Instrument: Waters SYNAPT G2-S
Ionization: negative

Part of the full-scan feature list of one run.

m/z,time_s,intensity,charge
349.129,245,1.8e3,-
295.127,245,1.6e3,-
431.989,245,1.4e3,-
339.054,245,1.2e3,-
229.031,245,1.1e3,-
473.029,245,9.5e2,-
708.081,245,9.4e2,-
222.080,246,1.8e3,-
293.123,247,2.0e3,-
245.013,248,1.5e3,-
245.139,248,1.5e3,-
633.127,249,3.8e3,-
395.039,249,3.6e3,-
267.031,249,2.8e3,-
225.113,249,2.0e3,-
389.022,249,1.9e3,-
463.026,249,1.8e3,-
96.960,249,1.4e3,-
293.160,249,1.2e3,-
333.192,249,9.4e2,-
343.082,250,6.4e3,1
455.096,250,5.4e3,1
556.086,250,4.8e3,1
501.100,250,3.0e3,1
335.054,250,2.7e3,-
415.103,250,2.5e3,-
578.068,250,2.2e3,1
315.085,250,1.4e3,-
178.051,251,4.1e3,1
285.077,251,2.4e3,1
662.147,251,2.0e3,-
684.129,251,1.2e3,-
453.971,251,9.5e2,-
479.044,252,8.9e3,-
188.035,252,5.8e3,-
147.033,252,3.2e3,-
144.046,252,2.0e3,-
134.061,252,1.8e3,-
407.085,252,1.3e3,-
316.083,252,1.0e3,-
785.123,252,1.0e3,-
456.173,252,9.5e2,-
407.132,253,6.7e3,1
349.060,253,6.4e3,-
402.056,253,3.2e3,-
294.101,253,2.9e3,-
424.038,253,1.4e3,-
380.075,253,1.3e3,-
432.067,253,1.3e3,-
219.028,255,1.7e3,-
387.108,255,1.1e3,-
441.166,255,1.0e3,-
181.051,256,8.3e3,1
203.033,256,7.7e3,1
260.104,256,5.2e3,-
153.019,256,3.9e3,-
368.097,256,3.8e3,-
137.061,256,2.4e3,-
271.020,256,2.3e3,-
289.112,256,1.6e3,-
321.099,256,1.4e3,-
389.191,256,1.2e3,-
325.092,256,1.2e3,-
369.097,257,1.8e3,-
359.077,257,1.3e3,-
349.093,257,1.2e3,-
168.990,257,1.2e3,-
451.218,257,1.0e3,-
280.122,258,1.2e3,-
391.208,258,1.1e3,-
152.036,259,4.1e3,-
213.964,259,3.7e3,-
409.140,259,3.2e3,1
248.960,259,1.7e3,-
682.340,259,1.7e3,1
201.114,259,1.1e3,-
109.030,259,9.8e2,-
242.944,259,9.6e2,-
281.106,260,5.1e3,-
112.986,260,2.7e3,-
303.090,260,2.3e3,-
309.099,260,1.7e3,-
371.076,260,1.5e3,-
297.143,261,4.4e3,1
177.019,261,1.6e3,-
275.056,261,1.4e3,-
438.138,261,1.2e3,-
185.166,261,1.2e3,-
151.040,262,5.7e3,1
179.035,262,4.5e3,-
135.045,262,2.7e3,-
209.085,263,2.7e3,-
167.035,263,2.2e3,-
235.023,263,1.3e3,-
517.126,263,1.2e3,-
288.090,263,1.0e3,-
465.043,263,9.5e2,-
397.054,263,9.3e2,-
554.282,264,7.2e3,1
239.059,264,4.0e3,-
261.041,264,1.3e3,-
576.263,264,1.1e3,-
423.175,264,1.1e3,-
389.183,264,1.0e3,-
341.066,264,9.9e2,-
265.156,266,1.4e3,-
369.028,266,1.3e3,-
495.187,266,1.2e3,-
271.097,266,1.1e3,-
367.079,267,2.5e3,-
253.086,267,1.9e3,-
435.066,267,1.4e3,-
283.098,267,1.2e3,-
289.120,267,1.2e3,-
488.211,267,1.2e3,-
323.114,267,1.0e3,-
534.192,267,9.3e2,-
415.160,268,2.8e3,-
287.150,268,2.0e3,-
259.155,268,1.2e3,-
255.066,269,2.7e3,-
337.039,269,2.5e3,1
255.087,269,2.0e3,-
277.070,269,1.1e3,-
381.227,269,1.0e3,-
359.021,269,9.8e2,-
426.198,270,1.0e3,-
379.104,270,9.9e2,-
552.201,271,6.4e3,1
319.083,271,3.6e3,1
291.127,271,2.3e3,1
158.082,271,1.3e3,-
365.160,271,1.3e3,-
307.123,271,9.2e2,-
145.066,272,3.0e3,-
335.059,272,2.8e3,-
271.061,272,2.1e3,1
370.132,272,1.9e3,1
374.164,272,1.1e3,-
311.111,272,1.1e3,-
316.947,272,1.1e3,-
130.088,272,1.0e3,-
283.082,272,9.3e2,-
397.186,273,9.2e3,1
415.103,273,4.6e3,1
241.119,273,2.1e3,-
419.168,273,1.9e3,1
334.097,274,5.8e3,1
515.122,274,3.1e3,-
289.165,274,2.9e3,-
245.139,274,2.4e3,-
377.126,274,1.4e3,-
344.116,274,9.7e2,-
137.024,274,9.4e2,-
253.072,275,8.2e3,1
353.100,275,6.6e3,1
378.159,275,2.0e3,1
155.035,275,1.6e3,-
131.062,275,1.1e3,-
435.093,275,9.3e2,-
197.046,277,3.1e3,-
219.028,277,1.8e3,-
265.033,277,1.6e3,-
210.078,277,1.3e3,-
121.030,278,3.7e3,-
107.050,278,1.6e3,-
377.062,278,1.4e3,-
241.010,278,9.9e2,-
311.072,278,9.7e2,-
203.033,279,9.1e3,1
135.045,279,8.8e3,-
271.020,279,7.0e3,1
407.072,279,5.0e3,-
229.098,279,4.2e3,1
385.091,279,4.2e3,1
429.054,279,3.5e3,-
315.088,279,3.3e3,-
297.085,279,3.2e3,-
339.007,279,2.9e3,-
217.050,279,2.0e3,-
249.038,279,1.9e3,-
265.003,279,1.3e3,-
317.105,279,1.3e3,-
289.072,279,1.2e3,-
417.118,279,1.2e3,-
406.994,279,1.1e3,-
221.085,279,1.0e3,-
400.978,279,9.5e2,-
305.106,280,3.6e3,-
457.112,280,1.8e3,-
136.052,280,1.7e3,-
168.989,280,1.4e3,-
332.990,280,1.1e3,-
205.049,280,1.0e3,-
369.153,280,9.7e2,-
303.125,281,1.7e3,-
257.139,281,1.7e3,-
211.098,281,1.1e3,-
417.087,281,9.8e2,-
301.166,282,3.6e3,1
